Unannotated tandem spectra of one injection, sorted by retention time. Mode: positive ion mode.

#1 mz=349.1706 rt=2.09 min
349.1706[100.0%],
160.0116[93.8%],
113.9982[29.4%],
191.0546[9.3%],
123.0418[7.0%],
122.0337[6.1%],
141.9994[5.9%],
218.0801[5.6%],
161.0149[4.8%],
106.0242[3.9%],
347.1566[2.8%],
144.0112[2.2%],
202.0589[2.1%],
115.0013[2.1%]

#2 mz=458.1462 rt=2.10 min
281.0888[100.0%],
253.0914[50.8%],
314.0716[35.2%],
315.0788[30.0%],
122.0336[28.3%],
458.1465[21.5%],
282.0914[14.1%],
110.0315[12.1%],
123.0410[12.0%],
254.0947[7.3%],
167.0620[6.8%],
139.0635[5.9%],
316.0756[5.4%],
283.0872[5.3%]

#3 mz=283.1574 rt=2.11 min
123.0418[100.0%],
124.0494[51.8%],
110.0313[47.6%],
137.0477[17.5%],
144.0145[14.8%],
253.0922[11.6%],
221.1156[7.6%],
89.0155[7.3%],
122.0343[6.0%],
106.0255[5.8%],
139.0639[5.1%],
125.0510[4.7%],
82.0071[4.7%],
204.0874[4.5%]

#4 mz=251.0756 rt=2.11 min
210.0445[100.0%],
251.0757[65.1%],
220.0539[59.2%],
179.0225[44.9%],
192.0318[19.8%],
183.0300[11.4%],
211.0478[6.3%],
221.0571[5.4%],
135.0312[5.3%],
212.0403[4.5%],
152.0071[4.2%],
180.0251[4.2%],
91.0109[3.7%],
178.0123[3.5%]

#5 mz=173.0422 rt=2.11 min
155.0280[100.0%],
104.0090[46.4%],
128.0130[42.7%],
173.0412[23.8%],
156.0313[13.1%],
145.0432[12.5%],
105.0062[7.0%],
95.0067[6.8%],
138.9836[4.0%],
146.0261[3.4%],
129.0179[2.8%],
91.0098[2.7%],
130.0302[2.4%]

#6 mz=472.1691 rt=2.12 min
295.1123[100.0%],
160.0113[43.9%],
281.0886[32.7%],
315.0779[24.2%],
296.1161[22.6%],
122.0403[20.5%],
253.0910[18.8%],
314.0716[14.1%],
164.0389[11.8%],
113.9985[11.1%],
430.1509[11.1%],
229.0417[9.7%],
123.0412[7.6%],
104.0298[7.3%]

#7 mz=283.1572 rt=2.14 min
123.0415[100.0%],
124.0494[61.3%],
110.0313[52.3%],
144.0141[14.1%],
253.0914[10.7%],
137.0475[10.2%],
221.1156[10.1%],
89.0156[9.3%],
122.0336[7.2%],
204.0872[6.3%],
139.0628[5.7%],
281.0886[5.1%],
82.0069[5.1%],
125.0530[4.8%]

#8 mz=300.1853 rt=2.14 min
89.0159[100.0%],
133.0508[69.7%],
123.0426[23.0%],
106.9571[17.0%],
177.0826[16.6%],
110.0303[16.4%],
122.0326[13.3%],
174.0176[12.8%],
175.0237[12.2%],
144.0144[10.7%],
106.0249[10.6%],
124.0490[10.6%],
112.9669[10.4%],
130.9794[9.7%]

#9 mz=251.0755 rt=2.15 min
210.0447[100.0%],
251.0758[62.0%],
220.0536[60.9%],
179.0220[44.0%],
192.0324[19.1%],
183.0308[11.5%],
211.0483[10.1%],
221.0577[6.0%],
180.0265[4.2%],
91.0097[4.0%],
152.0092[3.9%],
135.0313[3.7%],
234.0486[3.7%],
165.0178[2.9%]

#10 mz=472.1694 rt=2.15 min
295.1115[100.0%],
160.0111[56.0%],
296.1157[25.3%],
122.0407[19.0%],
164.0399[15.7%],
281.0891[14.1%],
229.0415[13.4%],
315.0762[13.1%],
277.0995[11.6%],
113.9984[10.8%],
333.0756[10.6%],
161.0606[10.1%],
257.0399[9.3%],
104.0294[7.7%]

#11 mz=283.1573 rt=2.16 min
123.0419[100.0%],
124.0492[53.5%],
110.0315[50.9%],
144.0133[13.2%],
89.0154[12.9%],
253.0909[12.8%],
137.0469[11.1%],
204.0871[9.6%],
82.0061[8.5%],
133.0503[6.9%],
221.1159[6.8%],
111.0353[6.0%],
122.0337[5.3%],
223.0771[5.2%]

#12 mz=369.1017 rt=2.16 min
160.0116[100.0%],
128.0164[77.1%],
174.0273[49.6%],
193.0705[43.7%],
281.0890[41.1%],
113.9979[33.6%],
253.0919[26.7%],
279.0984[19.6%],
107.0089[14.5%],
123.0410[13.7%],
315.0773[12.4%],
122.0334[11.8%],
110.0314[11.7%],
229.0417[10.2%]

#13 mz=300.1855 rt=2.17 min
89.0158[100.0%],
133.0502[63.1%],
177.0838[11.7%],
283.1571[11.1%],
107.0294[6.5%],
134.0542[6.4%],
106.0240[5.9%],
123.0424[5.8%],
110.0316[5.4%],
122.0316[3.6%],
86.9984[3.6%],
124.0500[3.6%],
130.9793[3.6%],
239.1281[3.4%]

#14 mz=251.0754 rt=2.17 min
210.0446[100.0%],
251.0756[70.9%],
220.0538[60.5%],
179.0228[36.3%],
192.0324[20.7%],
183.0306[14.6%],
211.0472[9.4%],
221.0571[7.6%],
180.0267[6.9%],
178.0144[4.6%],
165.0179[4.5%],
152.0075[4.2%],
222.0530[3.7%],
135.0313[3.7%]

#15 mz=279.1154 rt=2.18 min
147.0582[100.0%],
123.0418[27.4%],
110.0313[17.8%],
124.0491[16.2%],
148.0618[8.3%],
144.0132[4.1%],
106.0248[3.7%],
137.0468[3.4%],
132.0333[2.6%],
221.1127[2.5%],
122.0334[2.5%],
253.0918[2.1%]

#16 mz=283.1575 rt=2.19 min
123.0416[100.0%],
110.0316[51.6%],
124.0491[51.1%],
253.0915[14.3%],
137.0478[13.9%],
144.0136[10.5%],
89.0154[10.3%],
122.0332[8.3%],
204.0882[7.8%],
221.1149[6.8%],
82.0064[5.4%],
125.0517[4.9%],
223.0776[4.2%],
281.0910[4.1%]

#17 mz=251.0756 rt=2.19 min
210.0448[100.0%],
220.0538[63.0%],
251.0757[57.6%],
179.0226[40.4%],
192.0318[19.2%],
183.0302[12.7%],
211.0473[8.7%],
221.0566[6.2%],
152.0073[5.5%],
234.0469[5.0%],
180.0256[4.1%],
91.0106[3.6%],
178.0148[3.2%],
212.0415[3.2%]

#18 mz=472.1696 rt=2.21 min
295.1123[100.0%],
160.0112[62.1%],
296.1161[16.2%],
113.9976[15.9%],
122.0427[15.0%],
263.1265[14.8%],
229.0412[11.8%],
164.0394[11.2%],
257.0397[9.6%],
246.0983[7.6%],
183.0119[6.7%],
351.0872[6.5%],
393.1989[6.3%],
104.0294[6.2%]

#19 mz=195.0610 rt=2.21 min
107.0082[100.0%],
105.0033[91.6%],
95.0062[76.9%],
138.0315[50.2%],
76.9915[47.4%],
195.0634[26.7%],
79.0084[24.6%],
150.9355[21.0%],
105.0289[18.0%],
110.0317[14.7%],
85.0075[13.2%],
133.0661[11.8%],
106.0060[10.5%],
136.0399[9.7%]

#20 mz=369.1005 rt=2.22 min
160.0113[100.0%],
128.0164[90.1%],
174.0289[47.0%],
193.0704[40.7%],
113.9982[38.2%],
279.0986[20.8%],
107.0087[18.6%],
86.9819[11.5%],
99.9974[10.9%],
229.0412[8.3%],
325.1080[8.2%],
161.0139[8.0%],
146.0288[7.4%],
124.9981[7.4%]

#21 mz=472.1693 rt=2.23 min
295.1124[100.0%],
160.0115[47.5%],
296.1155[18.4%],
122.0427[15.9%],
229.0418[13.0%],
113.9982[11.8%],
164.0393[11.7%],
263.1271[9.9%],
257.0401[8.2%],
393.1992[7.8%],
104.0297[7.2%],
183.0120[5.5%],
351.0906[5.4%],
191.0539[5.4%]

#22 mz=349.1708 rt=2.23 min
349.1710[100.0%],
160.0113[41.7%],
113.9983[15.9%],
123.0414[3.5%],
161.0145[3.5%],
122.0341[2.7%],
191.0551[2.5%],
106.0244[2.5%],
281.0893[2.5%],
110.0318[2.5%],
347.1540[2.2%],
158.0478[1.7%],
175.0254[1.5%],
141.9978[1.4%]

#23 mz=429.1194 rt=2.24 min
281.0887[100.0%],
253.0926[58.4%],
150.0450[42.2%],
122.0330[37.1%],
123.0412[29.6%],
314.0723[26.4%],
110.0306[23.8%],
349.1721[23.2%],
106.0244[21.7%],
315.0772[20.8%],
282.0915[19.3%],
263.1282[17.3%],
167.0618[16.8%],
160.0118[14.9%]

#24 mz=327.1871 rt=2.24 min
128.0164[100.0%],
174.0285[38.9%],
193.0704[37.5%],
107.0091[24.5%],
279.0986[21.9%],
164.0619[21.6%],
89.0157[20.2%],
106.0250[13.9%],
99.9972[12.0%],
86.9824[9.3%],
122.0337[8.7%],
133.0506[8.6%],
134.0245[8.5%],
129.0194[8.2%]

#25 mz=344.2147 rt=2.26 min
89.0156[100.0%],
133.0503[83.5%],
177.0836[23.8%],
123.0421[10.9%],
106.0251[10.0%],
110.0323[7.5%],
327.1872[6.8%],
134.0542[6.8%],
160.0108[4.7%],
90.0187[4.5%],
122.0328[4.4%],
342.1914[4.3%],
283.1578[4.3%],
87.0000[4.1%]

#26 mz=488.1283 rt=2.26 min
124.0495[100.0%],
123.0416[88.2%],
160.0114[85.4%],
174.0289[74.9%],
333.0759[51.3%],
110.0317[50.3%],
128.0160[49.7%],
259.0518[31.7%],
106.0244[27.1%],
408.1139[26.7%],
190.0225[25.6%],
208.0351[24.0%],
253.0901[20.5%],
201.0396[20.3%]

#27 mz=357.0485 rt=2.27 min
106.9581[100.0%],
102.9980[60.1%],
144.0317[48.9%],
160.0113[47.5%],
126.0178[39.8%],
106.0243[25.0%],
133.0498[24.4%],
89.0155[24.2%],
98.0177[20.2%],
86.9994[18.0%],
113.9977[15.3%],
123.0419[12.1%],
116.0325[11.3%],
338.1207[11.1%]

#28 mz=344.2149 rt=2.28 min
89.0156[100.0%],
133.0506[68.7%],
106.0241[18.3%],
123.0417[15.2%],
177.0833[9.9%],
148.0425[7.5%],
255.0930[7.3%],
134.0241[7.2%],
327.1829[7.2%],
107.0280[6.7%],
86.9994[6.1%],
237.0828[5.8%],
124.0482[5.6%],
122.0334[5.4%]

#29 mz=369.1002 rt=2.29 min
160.0114[100.0%],
128.0164[81.4%],
174.0289[45.5%],
193.0703[37.6%],
113.9983[36.6%],
279.0985[20.6%],
107.0090[15.0%],
86.9816[10.2%],
99.9974[10.0%],
129.0190[9.7%],
146.0292[8.1%],
229.0413[7.7%],
325.1066[7.5%],
161.0142[6.7%]

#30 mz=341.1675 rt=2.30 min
106.0246[100.0%],
178.0581[87.7%],
134.0245[43.5%],
118.0271[41.4%],
89.0159[39.2%],
123.0416[34.3%],
102.9976[33.0%],
107.0085[30.9%],
212.0541[27.9%],
295.1118[27.1%],
163.0562[24.2%],
164.0403[21.7%],
133.0516[19.7%],
237.0808[17.4%]

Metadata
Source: Pseudo-nitzschia multistriata
Mass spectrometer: impact HD
Extract: methanol; C18 solid phase extraction
Material: culture supernatant (exometabolome)
Project: Pseudo-nitzschia multistriata
